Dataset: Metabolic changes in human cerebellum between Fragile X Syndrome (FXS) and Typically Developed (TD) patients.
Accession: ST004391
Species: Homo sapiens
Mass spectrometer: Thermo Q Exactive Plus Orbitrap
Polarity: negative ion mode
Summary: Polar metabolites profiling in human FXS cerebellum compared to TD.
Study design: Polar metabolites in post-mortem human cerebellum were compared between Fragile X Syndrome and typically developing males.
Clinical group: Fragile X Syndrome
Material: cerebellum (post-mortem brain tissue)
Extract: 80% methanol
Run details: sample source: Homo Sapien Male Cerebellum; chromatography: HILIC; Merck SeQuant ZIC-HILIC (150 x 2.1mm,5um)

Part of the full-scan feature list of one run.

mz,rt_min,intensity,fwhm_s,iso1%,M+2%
487.101,9.17,1.0e5,10,-,-
116.931,9.17,7.4e4,7,-,-
133.013,9.17,3.3e4,12,-,-
323.029,9.17,2.9e4,12,-,-
214.898,9.17,2.5e4,23,-,-
259.023,9.17,2.1e4,9,-,-
256.846,9.17,2.0e4,28,-,-
247.094,9.18,4.0e4,16,-,-
92.928,9.20,1.7e5,41,-,-
134.912,9.20,5.8e4,60,-,-
274.105,9.20,4.1e4,23,9,-
168.910,9.20,2.4e4,32,-,-
136.891,9.22,1.7e5,41,-,-
135.894,9.22,4.7e4,48,-,-
230.114,9.22,3.8e4,10,19,-
143.034,9.22,2.4e4,15,-,-
130.925,9.22,2.4e4,25,-,-
254.015,9.22,2.4e4,5,-,-
190.848,9.22,2.1e4,7,-,-
261.038,9.22,8.8e4,10,8,-
129.018,9.24,6.5e4,18,-,-
322.045,9.24,4.0e4,11,8,-
206.046,9.24,3.9e4,25,-,-
74.992,9.24,3.8e4,28,-,-
216.869,9.24,3.7e4,29,-,-
90.026,9.24,2.6e4,45,-,-
111.044,9.24,2.0e4,35,-,-
162.959,9.27,5.2e4,23,-,-
243.099,9.27,5.0e4,12,5,-
164.863,9.27,3.0e4,34,-,-
111.055,9.27,1.9e4,15,-,-
606.075,9.29,1.1e5,12,19,-
256.862,9.29,3.3e4,23,-,-
166.956,9.29,3.1e4,23,-,-
178.933,9.29,2.0e4,20,-,-
174.915,9.29,2.0e4,23,-,-
258.039,9.32,1.0e5,10,-,-
168.049,9.32,3.2e4,34,-,-
202.890,9.32,3.0e4,31,-,-
194.876,9.32,2.6e4,34,-,-
273.157,9.32,2.2e4,21,-,-
613.141,9.32,2.1e4,9,24,-
628.057,9.32,2.1e4,10,-,-
124.000,9.32,1.9e4,29,-,-
100.984,9.34,1.8e5,19,-,-
136.051,9.34,4.1e4,7,-,-
156.920,9.34,4.0e4,29,-,-
214.908,9.34,2.9e4,20,-,-
138.940,9.34,2.8e4,20,-,-
110.999,9.34,2.7e4,25,-,-
182.854,9.34,2.6e4,54,-,-
618.086,9.34,2.0e4,11,-,-
92.928,9.37,1.6e5,9,-,-
122.966,9.37,5.7e4,29,-,-
240.887,9.37,5.2e4,21,-,-
190.858,9.37,5.2e4,35,-,-
204.913,9.37,4.0e4,31,-,-
152.923,9.37,2.9e4,40,-,-
188.939,9.37,2.5e4,32,-,-
140.965,9.37,2.4e4,32,-,-
182.931,9.37,2.3e4,28,-,-
244.906,9.37,2.2e4,22,-,-
200.895,9.39,7.2e4,26,-,-
138.909,9.39,4.9e4,42,-,-
182.864,9.39,2.7e4,34,-,-
228.932,9.39,2.4e4,15,-,-
183.138,9.39,2.3e4,13,-,-
260.137,9.39,2.5e4,11,-,-
230.851,9.39,2.2e4,26,-,-
143.915,9.41,1.5e5,23,-,-
78.958,9.41,9.4e4,6,-,-
116.923,9.41,3.2e4,6,-,-
172.142,9.41,2.0e4,29,-,-
166.858,9.41,2.0e4,32,-,-
275.125,9.44,2.3e4,9,-,-
260.999,9.44,2.0e4,11,-,-
239.016,9.46,1.1e5,12,-,-
202.119,9.46,8.5e4,12,-,-
116.932,9.46,3.7e4,12,-,-
250.947,9.46,3.6e4,12,-,-
116.932,9.46,3.3e4,6,-,-
91.029,9.46,2.8e4,6,-,-
171.040,9.46,2.6e4,9,-,-
137.023,9.46,2.6e4,10,-,-
229.083,9.46,2.0e4,12,-,-
252.942,9.46,2.0e4,9,-,-
116.930,9.49,7.5e4,7,-,-
217.960,9.49,3.5e4,13,-,-
115.039,9.51,1.3e5,10,-,-
232.130,9.51,7.9e4,11,10,-
97.028,9.51,3.4e4,26,-,-
85.998,9.51,2.4e4,23,-,-
347.040,9.51,2.3e4,10,-,-
235.924,9.52,2.4e4,12,-,-
213.942,9.54,8.2e4,13,-,-
351.100,9.54,3.2e4,13,-,-
257.922,9.54,3.0e4,15,-,-
169.086,9.54,2.8e4,61,-,-
279.914,9.54,2.6e4,7,-,-
215.937,9.54,2.5e4,13,-,-
220.146,9.54,2.5e4,5,-,-
223.994,9.54,2.2e4,15,-,-
180.004,9.54,2.0e4,9,-,-
230.126,9.54,1.9e4,15,-,-
303.013,9.54,5.7e4,10,-,-
260.089,9.54,2.9e4,31,5,-
78.958,9.56,1.9e5,9,-,-
281.031,9.56,6.3e4,9,-,-
233.078,9.56,5.0e4,23,-,-
283.932,9.56,2.5e4,11,-,-
267.958,9.56,2.5e4,15,-,-
239.937,9.57,5.9e4,12,-,-
272.883,9.57,4.1e4,15,-,-
118.926,9.59,1.4e5,44,-,-
161.993,9.59,8.2e4,13,-,-
201.986,9.59,6.5e4,15,-,-
116.923,9.59,3.2e4,6,-,-
279.930,9.59,2.8e4,15,-,-
186.078,9.61,5.3e4,7,-,-
229.012,9.61,3.9e4,13,-,-
147.067,9.61,3.2e4,9,-,-
103.002,9.61,3.1e4,18,-,-
121.028,9.63,1.9e5,7,-,-
91.930,9.63,9.8e4,159,-,-
148.051,9.63,7.0e4,10,-,-
131.035,9.63,6.7e4,4,-,-
120.056,9.63,6.0e4,19,-,-
219.062,9.63,4.9e4,15,-,-
130.040,9.63,4.8e4,7,-,-
201.906,9.63,4.3e4,45,-,-
150.066,9.63,4.2e4,10,-,-
162.959,9.63,3.3e4,12,-,-
147.028,9.63,3.0e4,9,-,-
228.089,9.63,2.8e4,4,-,-
144.056,9.63,2.4e4,7,-,-
214.071,9.63,2.3e4,6,-,-
110.024,9.63,2.1e4,31,-,-
123.019,9.63,2.1e4,10,-,-
144.066,9.63,2.1e4,12,-,-
109.039,9.66,1.9e5,19,-,-
83.024,9.66,1.2e5,18,-,-
92.024,9.66,6.0e4,12,-,-
125.034,9.66,2.5e4,10,-,-
94.029,9.66,2.2e4,70,-,-
432.985,9.66,2.0e4,10,-,-
82.028,9.68,5.4e4,18,-,-
342.057,9.69,3.7e4,12,-,-
355.042,9.69,2.1e4,10,-,-
375.995,9.69,2.1e4,11,-,-
100.984,9.71,1.5e5,26,-,-
115.002,9.71,1.3e5,6,-,-
97.028,9.71,3.7e4,15,-,-
206.046,9.71,3.5e4,22,-,-
288.132,9.71,3.1e4,12,-,-
100.003,9.71,2.1e4,29,-,-
296.966,9.73,9.8e4,13,16,-
274.969,9.73,9.0e4,14,-,-
116.923,9.73,5.0e4,9,-,-
183.967,9.73,3.8e4,28,-,-
116.886,9.73,2.0e4,13,-,-
290.943,9.73,2.0e4,15,-,-
323.947,9.74,2.6e4,10,-,-
320.075,9.74,2.2e4,12,-,-
215.032,9.76,1.4e5,10,-,-
415.041,9.76,6.7e4,8,-,-
219.036,9.76,4.9e4,10,-,-
322.946,9.76,4.4e4,12,-,-
321.947,9.76,4.4e4,10,-,-
417.035,9.76,4.2e4,7,21,-
276.980,9.76,3.8e4,13,-,-
257.005,9.76,3.7e4,13,-,-
141.018,9.76,2.9e4,9,-,-
221.060,9.76,2.9e4,12,-,-
242.960,9.76,2.5e4,12,-,-
164.954,9.76,2.4e4,35,-,-
246.073,9.76,2.4e4,10,-,-
459.004,9.76,2.1e4,7,-,-
324.946,9.76,5.9e4,10,-,-
133.991,9.78,1.8e5,28,-,-
132.056,9.78,1.5e5,6,-,-
131.035,9.78,9.0e4,4,-,-
241.030,9.78,8.5e4,10,-,-
122.035,9.78,7.8e4,6,-,-
263.039,9.78,7.6e4,10,-,-
130.040,9.78,7.5e4,6,-,-
148.051,9.78,6.9e4,6,-,-
136.051,9.78,6.7e4,6,-,-
225.061,9.78,6.7e4,12,-,-
170.996,9.78,6.6e4,20,-,-
134.035,9.78,6.5e4,6,-,-
150.066,9.78,6.5e4,4,-,-
91.029,9.78,6.4e4,16,-,-
261.979,9.78,6.3e4,13,-,-
159.066,9.78,6.3e4,7,-,-
163.062,9.78,5.8e4,6,-,-
217.029,9.78,5.7e4,10,-,-
121.051,9.78,5.2e4,6,-,-
125.023,9.78,5.2e4,13,-,-
99.007,9.78,4.8e4,22,-,-
105.045,9.78,4.8e4,4,-,-
